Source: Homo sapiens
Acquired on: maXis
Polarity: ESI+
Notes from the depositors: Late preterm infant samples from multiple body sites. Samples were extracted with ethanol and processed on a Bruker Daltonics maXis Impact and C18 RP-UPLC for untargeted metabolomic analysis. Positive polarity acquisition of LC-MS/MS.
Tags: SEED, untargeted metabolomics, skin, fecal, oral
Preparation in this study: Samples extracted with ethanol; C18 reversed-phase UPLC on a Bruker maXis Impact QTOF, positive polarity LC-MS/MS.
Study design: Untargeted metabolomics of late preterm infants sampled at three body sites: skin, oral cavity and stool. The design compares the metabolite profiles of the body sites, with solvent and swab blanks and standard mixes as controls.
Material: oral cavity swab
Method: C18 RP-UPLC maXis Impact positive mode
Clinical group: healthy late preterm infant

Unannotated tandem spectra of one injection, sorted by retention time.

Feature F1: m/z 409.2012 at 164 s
105.035;2.90
149.061;3.77
235.098;2.77
268.089;5.47
276.149;6.73
391.144;2.90
391.204;56.98
392.207;18.01
407.201;16.61
409.200;100.00

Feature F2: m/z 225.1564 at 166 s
95.056;5.12
96.071;31.71
99.047;5.45
105.036;21.14
105.071;5.39
108.081;5.45
109.078;11.97
179.157;23.07
207.154;100.00
208.155;8.38

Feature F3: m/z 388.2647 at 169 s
87.046;4.97
89.062;100.00
90.067;4.57
133.089;93.65
134.093;6.43
177.117;30.86
178.119;3.91
283.183;4.53
327.210;6.70
371.234;14.27

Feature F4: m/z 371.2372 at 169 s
84.963;15.47
87.047;8.86
89.062;100.00
133.089;78.32
169.021;10.38
177.116;18.16
187.032;10.06
205.044;14.82
227.065;18.24
245.079;12.01

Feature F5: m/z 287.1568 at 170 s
105.036;4.09
107.052;27.49
133.069;4.03
135.085;15.21
151.079;4.18
163.080;26.10
167.075;100.00
168.077;7.26
180.082;4.12
195.106;11.44

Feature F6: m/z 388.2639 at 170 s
87.047;4.18
89.062;100.00
133.089;83.94
134.093;4.18
177.117;25.29
205.095;4.07
221.143;3.96
327.209;6.25
371.237;5.76
372.242;4.79

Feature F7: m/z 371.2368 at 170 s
84.963;13.49
89.063;100.00
133.090;49.63
149.064;12.85
177.119;6.82
187.033;13.43
205.044;10.23
227.066;23.13
245.073;9.55
369.201;7.92

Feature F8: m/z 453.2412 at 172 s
105.039;2.86
149.064;5.01
197.017;1.94
251.129;2.26
435.233;65.62
436.234;13.90
437.239;2.41
451.179;2.49
451.229;5.86
453.242;100.00

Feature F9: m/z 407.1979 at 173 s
105.036;5.89
147.052;4.67
149.063;14.87
167.075;6.53
179.004;4.61
249.119;5.13
349.191;36.16
391.206;4.96
392.211;4.61
407.197;100.00

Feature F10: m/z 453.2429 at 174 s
149.066;6.35
225.114;7.33
233.081;4.34
239.131;6.12
251.130;6.58
435.232;67.24
436.236;17.40
437.231;4.14
451.227;33.47
453.242;100.00

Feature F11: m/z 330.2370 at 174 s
81.071;2.32
105.036;21.50
116.110;15.23
123.120;4.64
142.128;2.83
149.064;100.00
150.067;8.10
225.089;3.60
259.093;2.14
330.236;2.25

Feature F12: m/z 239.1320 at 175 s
95.053;11.39
95.089;6.20
105.036;32.69
105.072;8.56
109.068;6.60
135.052;9.57
163.080;8.96
207.105;13.42
215.029;8.29
239.132;100.00

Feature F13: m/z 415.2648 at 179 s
89.062;100.00
90.066;7.42
123.120;14.90
133.090;84.52
145.052;11.77
177.117;21.97
202.113;61.82
216.128;12.48
239.131;13.16
249.071;10.76

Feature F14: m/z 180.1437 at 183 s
91.057;3.23
120.084;19.43
133.095;2.29
148.117;100.00
149.121;10.77
163.141;2.99

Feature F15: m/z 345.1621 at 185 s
105.037;46.34
123.048;3.58
163.080;38.43
164.084;6.95
181.057;4.35
211.077;3.19
217.081;4.50
235.093;4.83
343.181;4.90
345.162;100.00

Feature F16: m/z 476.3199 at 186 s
87.047;5.62
89.063;84.47
90.067;5.83
133.090;100.00
134.093;6.62
177.117;30.79
216.129;7.39
265.146;3.77
267.167;3.81
459.294;15.41

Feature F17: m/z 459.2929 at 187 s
87.047;6.81
89.063;100.00
90.066;4.99
133.089;69.97
134.094;8.52
163.082;3.60
177.119;18.43
215.063;3.92
227.131;4.02
233.084;4.96

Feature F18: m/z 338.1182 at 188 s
105.036;41.32
149.064;20.27
162.059;22.36
181.054;33.18
215.031;29.21
227.122;20.53
233.086;32.64
320.195;23.15
321.179;22.36
338.119;100.00

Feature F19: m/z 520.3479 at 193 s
87.048;5.15
89.063;74.76
90.067;5.58
133.090;100.00
134.093;7.03
177.118;37.65
221.145;6.15
337.113;5.04
503.320;15.11
517.238;4.83

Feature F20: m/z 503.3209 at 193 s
87.048;12.98
89.062;100.00
133.090;98.00
134.095;11.22
177.118;25.95
251.130;9.54
263.130;6.43
265.149;15.97
267.162;8.78
291.128;10.06

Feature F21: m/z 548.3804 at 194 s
133.091;9.22
233.086;12.98
265.147;4.88
291.129;4.91
307.124;4.37
307.159;15.52
323.157;11.33
337.114;100.00
338.119;27.08
365.146;4.70

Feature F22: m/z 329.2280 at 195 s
95.089;12.04
105.037;26.98
109.105;11.68
116.074;14.61
137.100;16.30
149.065;84.42
155.111;100.00
158.098;20.69
175.124;47.17
329.227;51.03

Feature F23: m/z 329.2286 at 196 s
105.037;22.57
116.074;20.10
137.064;52.98
149.064;100.00
151.080;29.08
155.112;87.30
175.125;44.92
227.113;23.83
253.094;23.12
329.229;38.87

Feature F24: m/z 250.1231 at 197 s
129.074;100.00
131.089;41.02
141.074;53.81
144.062;54.10
157.071;51.66
159.086;91.31
170.079;63.57
187.081;49.32
203.076;61.72
204.084;57.76

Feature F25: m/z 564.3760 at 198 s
87.047;4.48
89.063;56.05
133.090;100.00
134.094;6.65
175.103;4.66
177.117;39.28
221.146;8.93
337.115;7.18
547.346;19.46
548.351;4.62

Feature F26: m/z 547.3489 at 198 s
87.048;7.65
89.063;75.20
131.073;5.53
133.090;100.00
134.094;9.06
177.118;25.39
307.162;7.25
337.116;37.26
338.117;8.15
545.214;5.38

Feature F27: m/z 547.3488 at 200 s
133.090;26.68
267.165;100.00
299.100;20.36
301.108;23.61
301.142;17.11
305.146;17.92
307.162;46.61
319.115;52.93
337.116;56.25
338.117;18.86

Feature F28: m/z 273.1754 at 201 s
105.038;13.93
123.085;5.20
142.069;8.36
151.076;9.72
179.005;8.09
185.052;5.52
203.068;5.36
215.029;11.46
215.066;6.15
273.176;100.00

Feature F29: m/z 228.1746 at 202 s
95.089;49.78
97.068;37.43
105.038;42.29
107.088;39.33
109.105;100.00
123.084;67.43
133.106;31.88
151.116;88.87
197.018;34.45
215.030;35.03

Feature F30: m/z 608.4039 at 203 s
89.063;58.20
133.090;100.00
134.094;8.41
177.118;43.95
221.145;8.18
267.165;68.51
268.168;7.89
365.147;9.89
591.377;20.67
608.404;8.11

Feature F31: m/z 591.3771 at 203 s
87.048;10.90
89.063;78.47
133.091;100.00
134.095;10.87
177.118;34.11
221.145;5.90
267.165;17.59
275.099;8.14
301.141;6.02
346.128;10.26

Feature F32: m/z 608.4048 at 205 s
89.063;5.85
103.042;3.07
133.090;8.34
177.117;3.04
267.165;100.00
268.170;10.76
301.140;4.98
365.148;13.70
366.152;5.04
367.187;4.00

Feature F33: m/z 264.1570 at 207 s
81.074;21.81
83.088;26.17
97.105;41.31
105.039;27.98
107.090;20.30
123.084;33.94
125.100;100.00
189.119;23.54
215.030;19.80
249.156;43.43

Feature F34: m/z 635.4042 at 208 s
87.047;9.41
89.063;68.60
133.090;100.00
134.095;7.09
177.117;30.47
291.128;9.30
321.142;23.16
323.156;8.34
337.115;12.78
365.150;9.32

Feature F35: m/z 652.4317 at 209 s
89.062;7.68
133.090;13.70
177.120;4.67
307.163;5.63
308.166;2.24
337.116;100.00
338.118;19.27
339.122;3.30
353.204;2.51
635.407;2.75

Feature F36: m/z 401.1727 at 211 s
167.075;83.94
211.099;100.00
217.093;78.96
229.097;40.48
245.077;56.49
247.107;32.64
249.100;26.00
263.089;76.81
315.096;59.33
330.123;40.60

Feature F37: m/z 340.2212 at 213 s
89.063;28.86
102.071;10.72
105.037;93.55
133.091;11.57
163.081;100.00
181.056;11.91
245.077;11.37
263.089;11.82
267.168;17.18
338.120;15.89

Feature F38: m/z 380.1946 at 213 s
149.063;3.85
150.071;12.12
248.148;100.00
249.151;14.69
263.089;2.41

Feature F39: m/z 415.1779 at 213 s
163.045;11.40
173.065;5.03
209.058;4.91
227.067;31.25
245.078;92.19
246.080;7.26
263.089;100.00
264.093;12.14
281.098;7.42
415.174;6.49

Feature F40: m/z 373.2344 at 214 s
95.089;15.62
109.105;63.87
133.106;18.63
135.122;100.00
137.101;27.10
151.117;16.00
151.154;32.64
175.155;53.96
193.165;84.23
211.177;69.43

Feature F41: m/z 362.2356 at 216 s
73.031;35.52
80.058;10.69
89.063;100.00
102.072;15.32
105.037;38.77
107.054;12.41
124.084;10.83
133.092;46.22
163.081;45.17
177.120;13.65

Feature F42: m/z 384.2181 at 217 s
89.064;18.44
107.053;12.56
149.065;18.37
251.089;15.58
277.103;15.11
381.209;21.31
381.708;39.62
382.208;26.20
382.238;19.76
384.219;100.00

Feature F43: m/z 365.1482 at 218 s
89.064;13.94
105.037;14.05
107.052;27.32
149.064;19.80
239.107;12.61
251.135;14.27
345.188;17.81
349.208;20.69
363.203;45.58
365.149;100.00

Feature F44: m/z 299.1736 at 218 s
107.053;45.68
131.054;22.17
149.065;47.44
211.083;100.00
219.088;36.79
223.081;24.12
233.103;27.42
237.100;93.75
238.100;30.57
261.136;32.64

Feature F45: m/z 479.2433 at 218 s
107.053;100.00
108.056;11.46
133.068;21.06
147.084;12.81
187.120;24.04
225.153;11.11
233.124;11.29
267.132;15.78
267.167;27.08
477.281;11.99

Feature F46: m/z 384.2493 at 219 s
73.032;37.04
80.058;17.87
87.048;10.90
89.063;100.00
102.071;17.93
105.036;12.74
124.086;15.54
133.090;94.53
134.093;12.21
177.119;29.37

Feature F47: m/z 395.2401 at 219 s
73.032;12.30
87.048;10.63
89.063;98.10
102.072;10.08
133.090;100.00
144.081;8.50
151.081;8.24
177.119;26.32
262.164;54.59
393.210;11.21

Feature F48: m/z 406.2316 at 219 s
89.063;8.31
133.091;16.38
177.117;6.99
207.060;9.59
251.090;16.99
277.107;12.34
403.223;25.20
403.725;29.76
404.227;11.41
406.231;100.00

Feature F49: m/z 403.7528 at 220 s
89.064;100.00
133.091;95.37
177.119;61.36
207.059;56.26
218.107;61.25
233.076;57.42
240.121;54.01
251.089;80.42
277.103;80.89
381.209;89.14

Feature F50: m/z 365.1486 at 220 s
105.037;19.47
107.052;18.64
121.034;12.15
149.065;24.60
243.109;13.92
247.073;15.08
248.148;44.69
349.209;23.98
363.186;25.13
365.150;100.00

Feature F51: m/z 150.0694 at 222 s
77.043;23.66
95.053;27.15
96.057;2.06
105.039;100.00
106.043;8.19

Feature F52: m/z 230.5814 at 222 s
77.042;9.84
95.053;11.74
105.038;100.00
106.042;9.18
149.066;47.34
150.069;7.68
160.998;14.55
179.009;35.45
197.021;63.87
215.032;89.11

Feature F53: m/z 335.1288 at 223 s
105.038;83.94
149.066;17.99
163.035;20.65
179.009;23.03
197.021;36.52
207.063;15.20
215.032;56.30
230.080;100.00
267.065;36.21
285.076;50.68

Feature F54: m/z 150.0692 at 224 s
77.042;23.96
95.053;30.15
105.039;100.00
106.043;8.17

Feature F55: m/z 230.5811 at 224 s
77.042;8.61
95.053;13.26
105.038;97.36
106.042;10.70
149.066;37.70
160.998;17.20
179.009;39.89
197.020;68.80
215.031;100.00
216.035;8.09

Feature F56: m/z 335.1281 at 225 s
105.038;100.00
149.066;22.14
163.035;23.19
179.009;23.68
181.045;17.15
197.020;44.07
215.031;68.80
230.080;98.78
267.065;35.11
285.076;53.66

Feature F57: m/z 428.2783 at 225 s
73.032;26.46
80.059;32.45
89.064;100.00
102.072;35.40
105.037;38.21
124.085;20.17
133.091;84.08
177.118;17.41
233.088;19.31
273.078;15.97

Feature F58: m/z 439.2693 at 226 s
89.064;15.70
102.072;2.83
105.038;4.36
124.087;2.75
133.091;19.15
177.118;10.06
233.087;100.00
239.009;2.76
283.037;6.83
437.268;4.94

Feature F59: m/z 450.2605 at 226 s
89.064;10.28
133.091;11.76
177.117;8.15
233.081;7.34
251.089;8.65
425.237;8.45
447.252;58.98
447.752;32.98
448.254;8.61
450.260;100.00

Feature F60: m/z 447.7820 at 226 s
89.063;75.35
133.092;75.16
149.065;43.81
177.119;50.09
233.086;100.00
234.090;56.19
235.093;51.62
240.123;35.64
251.090;45.08
425.238;43.40

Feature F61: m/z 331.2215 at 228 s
105.038;16.93
149.065;46.44
150.070;3.81
197.018;1.55
215.031;3.11
230.082;2.40
247.095;1.99
285.080;1.86
329.206;10.08
331.221;100.00

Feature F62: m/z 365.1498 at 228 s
105.037;38.94
149.068;21.54
197.020;23.77
215.031;38.94
251.135;82.90
267.066;22.10
285.076;23.67
349.210;73.87
363.192;25.10
365.150;100.00

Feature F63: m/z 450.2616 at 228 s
73.031;22.50
89.064;100.00
102.072;31.96
105.037;25.29
124.085;21.66
133.091;78.71
149.066;23.77
177.120;21.29
447.248;24.87
450.262;30.98

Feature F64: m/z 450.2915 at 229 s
73.032;21.04
80.059;14.44
87.048;12.01
89.064;100.00
102.072;29.30
124.085;14.62
133.091;85.35
149.065;18.36
177.120;31.84
233.087;13.87

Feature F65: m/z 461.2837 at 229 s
89.063;54.98
102.072;8.93
124.085;7.98
133.091;64.79
144.083;10.71
177.119;29.66
221.146;8.77
233.087;27.29
251.171;100.00
252.175;13.71

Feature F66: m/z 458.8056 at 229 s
87.047;7.86
89.063;64.21
124.085;8.72
133.091;71.29
144.082;7.64
177.118;22.74
233.087;53.32
247.066;15.44
251.171;100.00
252.172;8.03

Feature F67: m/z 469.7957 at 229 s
89.063;74.75
133.091;100.00
144.082;23.03
177.119;38.90
233.083;28.64
240.122;22.29
251.091;21.71
261.119;36.98
262.133;26.78
467.279;25.26

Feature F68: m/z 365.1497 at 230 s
105.037;18.63
197.019;12.46
215.031;18.27
251.134;100.00
265.151;11.51
285.074;21.03
309.181;10.55
349.213;42.36
363.189;11.44
365.148;45.83

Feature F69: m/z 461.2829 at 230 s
89.063;30.13
105.039;12.73
133.091;36.82
177.120;15.50
215.032;14.31
233.087;100.00
234.090;12.39
249.156;26.15
251.171;77.54
283.037;10.30

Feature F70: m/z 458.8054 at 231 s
89.064;17.30
105.036;9.74
133.090;11.79
149.066;15.72
233.086;100.00
234.090;11.22
249.156;25.10
251.170;14.69
267.066;8.65
285.073;12.63

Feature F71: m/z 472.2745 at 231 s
73.032;24.11
80.059;19.07
89.064;87.11
102.072;33.69
124.085;23.58
133.091;100.00
177.119;33.33
233.088;41.87
261.120;26.59
472.275;36.79

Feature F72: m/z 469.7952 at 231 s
73.032;28.74
80.059;16.87
87.048;15.62
89.064;81.35
102.071;35.50
124.085;28.47
133.091;100.00
177.119;24.23
261.119;16.10
467.280;31.98

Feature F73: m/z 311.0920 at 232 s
92.053;21.40
108.048;37.16
154.067;10.24
155.074;7.78
156.017;39.60
156.083;100.00
173.065;7.64
218.031;7.89
245.112;10.66
311.092;17.37

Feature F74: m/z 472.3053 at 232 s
73.031;19.68
80.058;25.54
89.064;100.00
102.072;36.40
124.084;20.86
133.091;84.81
177.118;28.44
215.028;17.70
233.088;23.22
285.076;16.98

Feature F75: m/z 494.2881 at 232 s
89.064;5.80
133.091;9.46
177.117;4.93
267.064;5.10
285.073;7.48
303.041;4.07
491.278;20.01
491.781;13.67
492.281;4.40
494.289;100.00

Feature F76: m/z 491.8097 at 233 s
89.064;92.19
133.090;100.00
144.081;24.28
177.119;60.94
197.019;23.32
215.031;31.25
221.146;25.05
267.063;29.70
285.077;49.06
303.041;23.75

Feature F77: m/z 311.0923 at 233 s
92.053;22.35
108.048;39.18
154.067;10.79
155.075;7.51
156.017;38.43
156.083;100.00
173.065;7.40
218.030;7.31
245.112;10.43
311.092;14.64

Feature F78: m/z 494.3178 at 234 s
73.032;26.90
89.064;81.74
102.072;47.58
124.086;31.62
133.091;100.00
177.119;28.34
215.031;29.35
267.064;35.79
277.113;39.48
285.075;49.76

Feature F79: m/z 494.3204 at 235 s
73.032;30.35
89.063;87.89
102.070;26.15
133.091;70.80
197.018;30.93
215.033;48.10
233.086;25.37
267.064;73.93
285.074;100.00
303.041;37.67

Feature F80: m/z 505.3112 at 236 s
89.063;92.48
133.091;100.00
177.118;35.72
215.031;23.28
267.065;31.49
277.115;33.03
285.076;42.41
295.059;37.84
313.067;34.84
314.142;22.71

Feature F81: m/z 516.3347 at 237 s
73.032;18.77
80.059;18.29
89.064;97.02
102.072;22.25
124.086;20.94
133.091;100.00
177.119;22.61
193.166;10.64
233.087;10.91
305.149;17.94

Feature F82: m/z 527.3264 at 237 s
87.049;9.81
89.063;66.55
102.072;12.49
107.053;10.06
124.086;11.69
133.092;100.00
144.084;17.99
166.098;11.63
177.118;58.11
221.147;14.07

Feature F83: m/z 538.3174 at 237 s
89.064;4.82
133.091;7.04
144.083;4.67
166.096;1.84
177.120;3.74
535.307;16.03
535.810;11.13
536.313;4.73
536.813;1.99
538.317;100.00

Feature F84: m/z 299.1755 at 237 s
95.090;6.06
105.039;17.30
107.054;100.00
108.057;8.69
133.071;17.41
147.087;7.45
150.990;6.20
197.021;6.42
215.032;15.81
265.152;9.60

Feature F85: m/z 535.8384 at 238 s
89.063;79.55
133.091;100.00
144.083;37.69
166.096;22.37
177.119;51.72
218.113;11.33
221.148;15.83
233.085;14.10
251.088;11.14
513.292;10.67

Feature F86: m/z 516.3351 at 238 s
80.058;13.68
89.064;39.53
102.072;18.26
124.085;13.96
133.092;46.80
177.120;20.31
215.032;13.13
233.086;24.72
305.147;100.00
306.150;18.82

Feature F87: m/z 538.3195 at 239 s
73.032;10.52
80.058;15.72
89.064;78.81
102.072;22.80
124.086;22.78
133.092;100.00
155.106;12.61
177.119;36.69
325.140;18.13
538.319;39.82

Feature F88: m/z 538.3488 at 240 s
80.058;18.48
87.048;15.38
89.064;91.36
102.072;37.52
124.086;23.99
133.092;100.00
155.107;16.19
177.119;30.10
325.138;35.40
337.121;15.53

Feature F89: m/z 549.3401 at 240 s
87.048;3.37
89.063;17.00
102.072;2.35
133.092;22.56
144.082;5.94
177.119;11.57
233.088;19.31
337.118;100.00
338.121;19.51
339.124;4.50

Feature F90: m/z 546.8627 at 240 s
89.064;10.49
133.091;11.82
177.119;5.96
233.088;17.27
335.195;2.57
337.118;100.00
338.121;21.81
339.124;2.83
544.315;5.11
545.308;2.90

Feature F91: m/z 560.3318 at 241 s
89.064;29.83
102.072;9.59
124.085;8.03
133.091;46.24
177.119;17.35
221.146;6.09
337.118;17.11
557.324;17.42
557.825;12.20
560.331;100.00

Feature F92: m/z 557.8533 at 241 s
73.032;10.66
89.064;64.65
102.072;22.94
124.086;27.76
133.092;100.00
149.067;9.32
177.120;36.21
233.086;10.36
277.109;10.24
349.211;9.75

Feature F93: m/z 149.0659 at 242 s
77.042;18.16
95.053;35.86
103.059;2.55
105.040;100.00
106.043;6.99
149.066;16.75

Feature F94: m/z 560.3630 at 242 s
73.032;12.52
80.058;12.05
89.064;68.80
102.072;28.05
124.086;23.89
133.092;100.00
146.099;12.05
177.120;25.24
249.157;14.03
337.118;64.16

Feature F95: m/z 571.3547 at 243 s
89.064;89.40
102.072;16.03
133.090;100.00
144.083;29.96
166.098;21.01
177.120;54.54
184.080;19.97
289.116;16.89
337.119;17.85
365.151;93.07

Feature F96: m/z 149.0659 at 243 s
77.042;23.77
95.053;32.52
105.040;100.00
106.042;9.47
149.066;15.34

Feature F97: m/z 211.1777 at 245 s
77.043;7.08
95.053;10.68
95.089;2.64
105.038;100.00
106.041;6.95
107.090;2.90
109.106;5.06
135.122;3.27
149.066;44.80
150.069;4.46

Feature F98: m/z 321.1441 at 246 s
105.038;62.98
149.067;32.78
215.032;53.40
233.089;45.76
249.156;30.23
305.187;82.75
319.129;48.60
319.169;37.57
319.209;43.51
321.146;100.00

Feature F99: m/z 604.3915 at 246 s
73.033;10.89
80.057;15.41
87.048;14.71
89.063;75.00
102.071;27.08
124.086;45.24
133.091;100.00
155.106;18.98
177.119;40.87
365.146;13.35

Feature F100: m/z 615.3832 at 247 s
89.063;53.27
102.071;15.52
124.088;11.76
133.091;100.00
144.083;20.89
166.096;10.17
177.119;40.19
221.146;8.27
303.133;12.82
337.118;13.27

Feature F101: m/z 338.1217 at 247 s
105.037;100.00
149.103;31.75
160.998;31.75
179.009;39.09
197.020;39.34
215.031;60.20
267.067;43.60
285.076;46.70
336.200;73.69
338.121;80.79

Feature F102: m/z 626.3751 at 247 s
89.063;30.83
102.072;17.91
124.086;11.95
133.092;63.43
155.106;9.16
177.119;21.57
541.029;9.34
623.055;100.00
624.057;24.98
626.375;51.12

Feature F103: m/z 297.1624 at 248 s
105.041;5.90
105.074;17.30
107.055;65.28
133.071;100.00
134.075;9.03
197.020;10.91
211.085;13.55
215.032;12.01
237.101;9.92
277.135;7.25

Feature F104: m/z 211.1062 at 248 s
77.044;5.66
95.054;10.14
105.039;100.00
106.042;8.84
149.068;47.61
150.070;3.98

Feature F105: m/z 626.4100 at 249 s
89.064;19.29
107.055;61.72
133.072;55.03
133.092;30.20
191.115;16.48
277.135;39.94
295.145;19.30
297.163;27.42
623.061;100.00
624.061;26.64

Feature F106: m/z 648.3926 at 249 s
107.055;23.23
133.093;21.59
195.077;27.27
333.140;35.89
334.148;53.96
335.143;27.56
337.121;92.58
337.156;100.00
342.146;22.22
648.392;75.44

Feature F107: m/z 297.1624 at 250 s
105.075;21.08
107.054;53.03
122.102;15.54
133.071;100.00
192.184;22.86
211.086;40.87
215.034;16.33
237.102;38.82
259.124;14.88
277.136;26.25

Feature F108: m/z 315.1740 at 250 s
105.039;38.23
107.055;62.79
133.071;38.04
149.067;100.00
150.070;7.39
211.086;34.47
212.089;7.33
237.101;13.20
249.104;5.90
277.135;7.15

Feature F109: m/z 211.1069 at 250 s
77.043;6.93
95.054;13.70
105.039;100.00
106.043;4.33
149.067;49.98
150.068;3.45

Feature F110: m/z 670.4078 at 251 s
89.064;22.31
124.088;10.24
133.093;44.78
144.084;6.60
155.107;9.44
177.121;17.85
221.150;5.06
667.398;11.15
667.894;8.07
670.409;100.00

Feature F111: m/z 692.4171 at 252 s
89.063;18.98
124.086;7.35
133.092;26.71
144.083;10.05
166.099;7.78
177.120;12.29
188.111;6.74
351.231;9.98
689.409;9.83
692.417;100.00

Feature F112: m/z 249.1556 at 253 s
125.112;19.07
126.016;8.27
128.030;17.86
139.012;12.00
142.139;18.48
153.028;100.00
170.055;48.14
184.163;6.40
195.050;6.98
249.157;6.35

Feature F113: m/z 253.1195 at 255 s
125.113;24.33
126.016;7.73
128.031;21.33
139.011;13.11
142.140;17.71
153.028;100.00
155.025;27.86
170.055;59.81
172.052;15.50
184.163;11.21

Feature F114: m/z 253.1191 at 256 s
125.112;24.85
128.031;21.46
139.012;13.82
142.140;18.80
153.028;100.00
154.030;7.34
155.025;28.52
170.055;56.01
172.052;13.51
184.163;9.70

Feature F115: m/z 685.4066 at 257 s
133.090;4.16
165.097;5.26
327.116;4.21
365.148;6.66
367.214;5.01
371.127;10.67
682.400;4.81
683.364;4.51
683.432;5.51
685.404;100.00

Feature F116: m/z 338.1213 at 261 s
105.037;6.48
135.085;5.85
153.095;4.78
167.077;11.00
179.009;4.89
197.018;8.11
215.030;9.89
335.195;55.42
336.199;100.00
338.120;15.70

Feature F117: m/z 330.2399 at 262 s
105.038;26.22
125.065;13.67
127.116;6.96
149.065;100.00
149.103;6.27
150.068;7.04
155.114;3.63
181.130;4.95
191.115;8.09
209.125;32.52

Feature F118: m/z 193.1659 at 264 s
91.058;50.83
93.072;24.19
95.053;19.71
105.074;41.11
107.054;25.95
107.089;100.00
119.089;26.86
133.105;30.42
135.122;94.82
136.080;38.53
